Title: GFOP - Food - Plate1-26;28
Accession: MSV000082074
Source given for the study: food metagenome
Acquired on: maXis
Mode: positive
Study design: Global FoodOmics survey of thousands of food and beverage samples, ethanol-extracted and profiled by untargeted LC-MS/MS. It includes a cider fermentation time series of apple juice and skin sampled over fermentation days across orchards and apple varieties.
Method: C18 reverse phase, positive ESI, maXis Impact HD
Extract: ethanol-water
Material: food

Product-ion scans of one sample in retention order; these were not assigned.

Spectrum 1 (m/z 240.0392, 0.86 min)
[68.9973, 13]
[87.0078, 11]
[89.0062, 8]
[98.0104, 8]
[101.9972, 10]
[111.0052, 55]
[115.0047, 8]
[115.0386, 54]
[120.0065, 19]
[124.9940, 16]
[129.0184, 36]
[133.0502, 39]
[134.0047, 8]
[139.0018, 79]
[140.0041, 9]
[140.9856, 10]
[157.0112, 9]
[157.0493, 100]

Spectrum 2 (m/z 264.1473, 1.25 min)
[72.0812, 30]
[132.0388, 23]
[145.0283, 15]
[146.0312, 17]
[177.0535, 19]
[190.0838, 13]
[201.0555, 100]
[205.0625, 18]
[219.0815, 15]
[220.0515, 15]
[221.0546, 13]
[222.0679, 18]
[235.0753, 46]
[237.0915, 32]
[248.0461, 15]
[249.0554, 17]
[250.0631, 19]
[256.0585, 31]

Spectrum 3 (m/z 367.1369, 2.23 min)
[117.0322, 8]
[135.0424, 24]
[137.0608, 5]
[145.0269, 13]
[163.0387, 100]
[164.0693, 10]
[201.0079, 11]
[205.0491, 6]
[219.0178, 19]
[237.0289, 18]
[239.0597, 8]
[257.0696, 5]
[367.1359, 46]

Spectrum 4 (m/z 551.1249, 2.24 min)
[117.0325, 3]
[135.0429, 5]
[145.0279, 4]
[163.0386, 100]
[164.0406, 13]
[203.0249, 2]
[231.0135, 5]
[249.0295, 3]
[273.0266, 8]
[374.0817, 3]
[387.0588, 5]
[393.0525, 8]
[394.0527, 3]
[405.0682, 4]
[411.0603, 15]
[412.0652, 3]
[429.0735, 16]
[447.0825, 3]

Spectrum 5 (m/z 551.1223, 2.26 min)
[135.0435, 8]
[145.0279, 5]
[163.0387, 100]
[164.0421, 13]
[213.0059, 3]
[231.0172, 5]
[255.0188, 4]
[273.0262, 6]
[361.0466, 3]
[374.0740, 3]
[387.0598, 4]
[393.0498, 4]
[405.0724, 4]
[411.0622, 14]
[412.0655, 4]
[429.0688, 16]
[430.0762, 4]
[447.0804, 2]

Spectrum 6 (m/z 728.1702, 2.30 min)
[163.0387, 48]
[164.0409, 5]
[355.1025, 8]
[374.0752, 6]
[377.0847, 100]
[378.0880, 11]
[585.1121, 3]

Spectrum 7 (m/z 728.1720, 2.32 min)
[163.0388, 40]
[164.0415, 4]
[215.0508, 2]
[355.1028, 8]
[359.0768, 3]
[374.0796, 3]
[377.0847, 100]
[378.0877, 14]
[585.1092, 3]

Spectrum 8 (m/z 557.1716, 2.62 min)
[85.0292, 5]
[97.0288, 4]
[137.0580, 12]
[163.0412, 3]
[179.0710, 3]
[199.0433, 6]
[208.0484, 24]
[217.0517, 6]
[253.0372, 9]
[271.0485, 9]
[280.0723, 11]
[297.0777, 4]
[378.1085, 6]
[397.0803, 100]
[398.0833, 18]
[399.1001, 4]
[415.0882, 17]
[416.1035, 4]

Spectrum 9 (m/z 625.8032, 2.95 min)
[133.0487, 4]
[244.1284, 5]
[306.1791, 8]
[357.1774, 10]
[385.2182, 7]
[393.9678, 3]
[455.9873, 3]
[470.3102, 4]
[477.9876, 5]
[498.3036, 12]
[499.3069, 4]
[540.0054, 11]
[541.0083, 9]
[558.0145, 4]
[559.0219, 3]
[622.0294, 56]
[623.0314, 100]
[624.0342, 16]

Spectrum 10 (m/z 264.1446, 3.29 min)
[98.0589, 54]
[137.0581, 32]
[147.0425, 28]
[173.0574, 25]
[177.0675, 27]
[186.0294, 52]
[194.0703, 36]
[201.0528, 81]
[205.0628, 93]
[221.0576, 39]
[222.0652, 76]
[233.0576, 96]
[234.0634, 35]
[237.0886, 76]
[249.0517, 38]
[250.0597, 100]
[251.0656, 34]
[261.0516, 23]

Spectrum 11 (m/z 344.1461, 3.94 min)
[110.0673, 7]
[117.0324, 9]
[137.0570, 6]
[145.0261, 68]
[146.0348, 7]
[149.0570, 19]
[151.0737, 19]
[156.1003, 5]
[177.0515, 100]
[178.0571, 9]
[201.1214, 16]
[202.0999, 7]
[308.1859, 6]

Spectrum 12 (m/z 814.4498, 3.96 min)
[253.1928, 8]
[435.2700, 9]
[543.3267, 9]
[572.3531, 26]
[573.3553, 10]
[574.3682, 21]
[590.3630, 28]
[591.3668, 9]
[592.3771, 10]
[605.3630, 10]
[632.3737, 14]
[634.3890, 9]
[752.4148, 92]
[753.4179, 41]
[754.4288, 45]
[755.4338, 19]
[812.4355, 100]
[814.4498, 61]
